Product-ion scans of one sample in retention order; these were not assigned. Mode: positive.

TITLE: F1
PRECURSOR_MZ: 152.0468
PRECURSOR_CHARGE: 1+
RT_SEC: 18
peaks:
146.9960 / 10;
134.0599 / 97;
133.9275 / 51;
130.0172 / 11;
129.9785 / 32;
129.0307 / 12;
129.0204 / 14;
128.9860 / 18;
128.0191 / 39;
125.9857 / 8;
124.0754 / 6;
120.0253 / 25;
116.9854 / 8;
116.9722 / 12;
111.9682 / 100;
111.0202 / 11;
110.9753 / 8;
107.9599 / 22;
106.0650 / 21;
105.0034 / 9;
102.9701 / 14;
102.0218 / 7;
100.0243 / 21;
98.9754 / 12;
92.9495 / 16;
92.8996 / 58;
88.9910 / 10;
88.9524 / 18;
86.9926 / 8;
84.9598 / 93;
82.0138 / 8;
74.9311 / 22;
70.9807 / 17;
70.9580 / 8;
70.9421 / 44;
56.9653 / 35

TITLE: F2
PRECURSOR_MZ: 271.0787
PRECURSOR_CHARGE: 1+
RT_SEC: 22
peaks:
271.0785 / 100;
248.9005 / 4;
220.9065 / 4;
201.9075 / 3;
192.9105 / 14;
179.9132 / 3;
174.9001 / 6;
84.9596 / 30;
69.0450 / 12

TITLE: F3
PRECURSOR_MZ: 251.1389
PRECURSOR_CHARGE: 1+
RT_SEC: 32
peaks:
251.1391 / 100;
232.9276 / 53;
228.9130 / 9;
210.9512 / 10;
207.0542 / 7;
206.9819 / 11;
204.9328 / 24;
200.9184 / 9;
158.9283 / 11;
84.9599 / 33;
69.0450 / 12

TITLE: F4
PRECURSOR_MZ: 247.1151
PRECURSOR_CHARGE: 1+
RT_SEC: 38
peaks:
247.1151 / 100;
224.9273 / 11;
215.0892 / 76;
84.9594 / 3;
56.9654 / 2

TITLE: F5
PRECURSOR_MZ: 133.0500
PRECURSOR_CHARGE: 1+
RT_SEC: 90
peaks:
127.9792 / 1;
115.9640 / 17;
114.9652 / 15;
113.9637 / 48;
108.9585 / 5;
105.0700 / 2;
97.9913 / 4;
92.9483 / 7;
92.9001 / 4;
91.9482 / 8;
90.9477 / 39;
89.0021 / 2;
88.0218 / 4;
81.0701 / 3;
74.9380 / 16;
74.9311 / 2;
73.9379 / 21;
72.9374 / 100;
56.9653 / 25

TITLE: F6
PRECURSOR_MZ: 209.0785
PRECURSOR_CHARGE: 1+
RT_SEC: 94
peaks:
209.0785 / 23;
186.9647 / 10;
186.9202 / 3;
178.0865 / 11;
167.0134 / 4;
150.0916 / 5;
149.0600 / 14;
145.0010 / 2;
143.9969 / 21;
125.9865 / 19;
102.9704 / 14;
84.9599 / 100;
62.9991 / 2

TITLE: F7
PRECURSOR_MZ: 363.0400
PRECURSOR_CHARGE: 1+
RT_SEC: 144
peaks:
363.0426 / 66;
354.0641 / 7;
353.0583 / 100;
335.0468 / 46;
323.0547 / 9;
299.1639 / 7;
249.0654 / 9;
226.0506 / 12;
208.0392 / 31;
84.9595 / 8

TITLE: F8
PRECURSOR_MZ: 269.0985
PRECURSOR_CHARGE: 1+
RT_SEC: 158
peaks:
269.0991 / 100;
250.1424 / 13;
218.1169 / 7;
193.0836 / 6;
153.1513 / 6;
142.8491 / 6;
139.8192 / 6;
111.0446 / 8;
99.0565 / 6;
95.0856 / 10;
84.9599 / 13;
69.0453 / 8

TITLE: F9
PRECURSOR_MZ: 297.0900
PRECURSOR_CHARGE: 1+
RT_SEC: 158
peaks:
297.0940 / 96;
273.9546 / 6;
264.9545 / 5;
264.1261 / 4;
255.9441 / 23;
250.9385 / 51;
247.9361 / 5;
245.0764 / 5;
232.9283 / 100;
228.0911 / 8;
215.0366 / 6;
214.9173 / 21;
204.9335 / 25;
186.9225 / 7;
176.9384 / 9;
158.9277 / 23;
132.9914 / 4;
84.9598 / 28;
69.0450 / 7

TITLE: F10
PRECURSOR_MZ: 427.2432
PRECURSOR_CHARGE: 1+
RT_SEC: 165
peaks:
427.2429 / 100;
386.2967 / 7;
263.1752 / 27;
129.0545 / 6;
69.0450 / 70

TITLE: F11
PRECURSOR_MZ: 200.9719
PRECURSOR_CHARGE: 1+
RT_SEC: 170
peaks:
200.9721 / 34;
194.9917 / 3;
178.9903 / 15;
177.9798 / 4;
177.9563 / 81;
176.9810 / 13;
169.9772 / 17;
159.9459 / 13;
158.9608 / 23;
156.9819 / 5;
155.9746 / 100;
153.9582 / 39;
146.9611 / 43;
142.9669 / 6;
141.9586 / 4;
137.9643 / 13;
135.9697 / 3;
135.9451 / 31;
132.9590 / 4;
131.9740 / 5;
130.9660 / 3;
128.9507 / 86;
125.9617 / 6;
117.9597 / 25;
114.9483 / 6;
113.9635 / 7;
107.9501 / 13;
102.9482 / 15;
96.9377 / 3;
90.9477 / 7;
88.9684 / 21;
84.9375 / 7;
76.9281 / 4;
72.9373 / 17;
70.9580 / 3;
55.9349 / 31

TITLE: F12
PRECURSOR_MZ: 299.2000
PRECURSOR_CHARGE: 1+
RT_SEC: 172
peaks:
299.1960 / 53;
281.1852 / 18;
275.0829 / 3;
273.8673 / 3;
267.1706 / 4;
167.8027 / 3;
161.8030 / 3;
107.0851 / 3;
81.0701 / 3;
73.0052 / 3;
71.0493 / 3;
69.0451 / 100

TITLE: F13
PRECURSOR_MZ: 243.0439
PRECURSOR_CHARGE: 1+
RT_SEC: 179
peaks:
243.0424 / 1;
238.0374 / 2;
220.9921 / 7;
220.0278 / 14;
219.9954 / 2;
215.0227 / 28;
202.9831 / 1;
202.0177 / 2;
198.0160 / 1;
197.0121 / 100;
179.0016 / 19;
165.0914 / 1;
161.1338 / 1;
160.9916 / 2;
105.0336 / 13;
102.0913 / 2;
81.0701 / 1;
81.0187 / 1;
56.9652 / 4

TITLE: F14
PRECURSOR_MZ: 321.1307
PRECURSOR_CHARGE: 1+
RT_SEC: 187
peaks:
321.1300 / 100;
200.9981 / 6;
193.2483 / 5;
122.8773 / 5;
95.0021 / 6;
84.9598 / 6

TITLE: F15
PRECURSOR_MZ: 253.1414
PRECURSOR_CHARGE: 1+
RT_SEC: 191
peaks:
253.1404 / 30;
247.0852 / 24;
243.0892 / 4;
230.0782 / 20;
229.9273 / 4;
229.0748 / 100;
216.1759 / 4;
212.0681 / 4;
211.0633 / 7;
208.9828 / 5;
188.7762 / 3;
95.0494 / 6;
93.0699 / 4;
67.0543 / 4;
65.9910 / 3;
56.9651 / 5

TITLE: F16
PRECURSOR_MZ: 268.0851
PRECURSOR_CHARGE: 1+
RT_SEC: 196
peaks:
268.0851 / 21;
263.0797 / 36;
251.1752 / 17;
250.0744 / 6;
245.0694 / 100;
245.0473 / 7;
227.0591 / 53;
219.1496 / 5;
209.0485 / 6;
171.0329 / 5;
53.0520 / 2

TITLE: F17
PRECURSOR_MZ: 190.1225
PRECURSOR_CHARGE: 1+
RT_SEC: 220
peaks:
190.1213 / 15;
175.0991 / 15;
172.9562 / 3;
171.1176 / 2;
167.9771 / 33;
167.9633 / 14;
166.9881 / 3;
166.9429 / 3;
154.9690 / 9;
150.0144 / 2;
149.9529 / 19;
149.9404 / 7;
149.0234 / 9;
139.9821 / 17;
132.9638 / 2;
132.8635 / 2;
131.9303 / 3;
116.9662 / 10;
105.9630 / 100;
57.9199 / 2;
52.0473 / 1

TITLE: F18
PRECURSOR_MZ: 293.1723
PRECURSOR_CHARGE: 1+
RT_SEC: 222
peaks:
293.1722 / 100;
276.1966 / 18;
275.1617 / 9;
246.8535 / 8;
232.0606 / 5;
229.0755 / 7;
95.0857 / 6;
84.9597 / 21;
69.0450 / 6

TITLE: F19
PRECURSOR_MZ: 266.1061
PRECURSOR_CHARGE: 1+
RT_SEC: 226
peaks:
266.1062 / 22;
261.1011 / 31;
248.1993 / 5;
243.0904 / 100;
225.0795 / 14;
221.0330 / 5;
191.1801 / 4;
187.8721 / 4;
123.0442 / 3;
98.9751 / 5;
90.9830 / 3;
84.0768 / 3;
73.0289 / 4

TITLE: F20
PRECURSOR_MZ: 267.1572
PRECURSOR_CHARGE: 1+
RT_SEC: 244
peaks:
267.1567 / 100;
249.1468 / 11;
243.0897 / 16;
221.1148 / 9;
220.9046 / 9;
189.1288 / 9;
140.0267 / 7;
135.1158 / 7;
133.1011 / 8;
85.0644 / 7;
81.0699 / 14;
74.0637 / 6;
69.0451 / 12

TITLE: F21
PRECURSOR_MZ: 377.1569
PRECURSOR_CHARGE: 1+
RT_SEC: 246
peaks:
377.1550 / 100;
345.0621 / 12;
295.0695 / 6;
281.1007 / 45;
163.0938 / 6;
85.1002 / 4;
64.0559 / 5

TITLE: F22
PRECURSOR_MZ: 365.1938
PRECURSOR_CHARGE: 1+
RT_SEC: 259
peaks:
365.1934 / 100;
347.1827 / 5;
323.1653 / 12;
318.1586 / 19;
301.1517 / 21;
300.1479 / 83;
285.8949 / 6;
282.1373 / 26;
277.1402 / 21;
238.9572 / 5;
224.9401 / 7;
206.9294 / 12;
162.1939 / 5;
137.1049 / 7;
69.0451 / 9

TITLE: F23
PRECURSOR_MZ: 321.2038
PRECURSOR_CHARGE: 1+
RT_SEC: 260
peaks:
321.2042 / 100;
304.2265 / 6;
300.2733 / 5;
257.1053 / 8;
149.0572 / 5;
84.9600 / 7;
79.0548 / 4;
52.9612 / 3

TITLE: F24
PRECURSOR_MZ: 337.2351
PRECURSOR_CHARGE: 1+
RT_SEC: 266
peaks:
337.2359 / 100;
318.2420 / 33;
273.0781 / 9;
269.1416 / 9;
250.9381 / 12;
232.9277 / 13;
177.0549 / 30;
142.0376 / 7;
112.0518 / 7;
84.9598 / 9

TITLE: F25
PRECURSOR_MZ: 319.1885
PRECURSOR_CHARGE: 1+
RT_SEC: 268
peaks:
319.1880 / 100;
255.0897 / 9;
250.8882 / 6;
190.1431 / 5;
164.1333 / 5;
95.9244 / 5;
69.0979 / 4;
62.9757 / 5

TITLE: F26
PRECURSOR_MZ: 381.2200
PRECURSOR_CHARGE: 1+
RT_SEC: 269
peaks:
381.2250 / 100;
332.8148 / 5;
285.7498 / 6;
239.1504 / 4;
220.1664 / 5;
119.8438 / 5;
113.9333 / 5;
107.9774 / 6;
106.9496 / 4

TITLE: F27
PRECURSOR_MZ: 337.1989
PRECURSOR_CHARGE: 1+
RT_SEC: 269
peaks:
337.1974 / 100;
319.2386 / 17;
318.2434 / 40;
318.2073 / 8;
294.0482 / 9;
277.7646 / 9;
249.1477 / 8;
232.9283 / 18;
177.0551 / 12;
84.9595 / 8;
59.0497 / 11

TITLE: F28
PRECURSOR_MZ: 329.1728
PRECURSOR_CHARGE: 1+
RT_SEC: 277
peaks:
329.1695 / 100;
231.9805 / 8;
224.8958 / 12;
176.7911 / 7;
171.2158 / 8;
137.1411 / 9;
84.9598 / 7;
81.0700 / 11

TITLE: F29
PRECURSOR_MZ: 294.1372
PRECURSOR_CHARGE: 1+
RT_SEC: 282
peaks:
294.1375 / 23;
289.1314 / 31;
276.2322 / 9;
275.1995 / 3;
271.1216 / 100;
253.1100 / 14;
252.9730 / 2;
219.8804 / 2;
121.1013 / 2;
119.0856 / 2;
107.0855 / 3;
95.0856 / 4;
95.0489 / 2;
93.0699 / 3;
92.9847 / 2;
90.8583 / 2;
81.0698 / 2;
79.0546 / 2;
69.0700 / 2;
69.0450 / 4;
67.0547 / 3;
57.0703 / 2;
55.0548 / 2

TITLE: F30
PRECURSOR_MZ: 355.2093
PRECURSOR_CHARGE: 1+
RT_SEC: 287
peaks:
355.2082 / 100;
331.9170 / 6;
309.8977 / 4;
308.8992 / 25;
276.8728 / 6;
258.8637 / 8;
218.8700 / 7;
208.8633 / 4;
93.0503 / 3;
50.9857 / 3

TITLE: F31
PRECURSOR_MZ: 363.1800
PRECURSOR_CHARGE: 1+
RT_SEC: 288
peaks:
363.1778 / 100;
313.1638 / 3;
263.8102 / 3;
217.1438 / 4;
171.8519 / 3;
139.9902 / 3;
139.1111 / 3;
121.1005 / 4;
95.0855 / 3;
72.9201 / 3;
69.0339 / 3

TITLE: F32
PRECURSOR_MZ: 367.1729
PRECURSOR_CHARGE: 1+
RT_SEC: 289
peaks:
367.1719 / 100;
279.1558 / 6;
69.0450 / 26;
63.0730 / 4

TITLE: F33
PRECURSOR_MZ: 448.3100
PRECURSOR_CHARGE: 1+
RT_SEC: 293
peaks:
448.3062 / 100;
393.0847 / 5;
385.0836 / 6;
370.1918 / 4;
337.0239 / 9;
303.2469 / 5;
302.2478 / 77;
113.8945 / 4;
84.0171 / 4;
83.0495 / 8

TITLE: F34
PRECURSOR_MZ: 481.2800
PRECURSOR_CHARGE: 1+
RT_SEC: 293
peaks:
481.2802 / 100;
317.2662 / 15;
316.2633 / 39

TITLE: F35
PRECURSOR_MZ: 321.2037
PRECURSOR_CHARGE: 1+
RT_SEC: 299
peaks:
321.2036 / 100;
302.2467 / 7;
274.2490 / 4;
162.8711 / 4;
67.0545 / 4;
65.0338 / 3;
52.9415 / 3

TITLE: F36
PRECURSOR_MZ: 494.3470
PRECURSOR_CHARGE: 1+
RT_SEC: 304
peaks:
494.3484 / 100;
445.2285 / 5;
330.2789 / 70;
303.0005 / 5

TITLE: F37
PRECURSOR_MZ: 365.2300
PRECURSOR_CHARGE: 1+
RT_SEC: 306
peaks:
365.2307 / 100;
335.2824 / 2;
325.9470 / 2;
324.1240 / 3;
301.1097 / 14;
283.0995 / 12;
206.9301 / 2;
183.1883 / 2;
58.9309 / 2

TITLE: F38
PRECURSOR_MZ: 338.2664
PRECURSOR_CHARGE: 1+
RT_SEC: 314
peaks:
338.2697 / 100;
324.7694 / 5;
283.8415 / 4;
250.8481 / 5;
232.9286 / 9;
116.9794 / 5;
108.0404 / 4;
99.0100 / 4;
84.9599 / 9;
59.9595 / 3

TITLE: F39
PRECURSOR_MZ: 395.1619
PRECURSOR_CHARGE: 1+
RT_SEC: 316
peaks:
355.1350 / 6;
354.1353 / 35;
332.1223 / 6;
331.1198 / 100;
316.3461 / 6;
313.1090 / 42;
295.0983 / 8;
283.0992 / 25;
257.0836 / 11;
164.9332 / 6;
157.8788 / 7;
110.8585 / 5;
102.8921 / 6;
54.9993 / 5

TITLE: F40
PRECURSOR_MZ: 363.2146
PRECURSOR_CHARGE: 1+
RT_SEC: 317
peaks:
363.2142 / 100;
346.2722 / 6;
335.7105 / 6;
95.9262 / 4;
93.0466 / 4

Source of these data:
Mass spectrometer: Q Exactive
Sample: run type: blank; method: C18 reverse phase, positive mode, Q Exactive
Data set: ONR Primary - plasma
Accession: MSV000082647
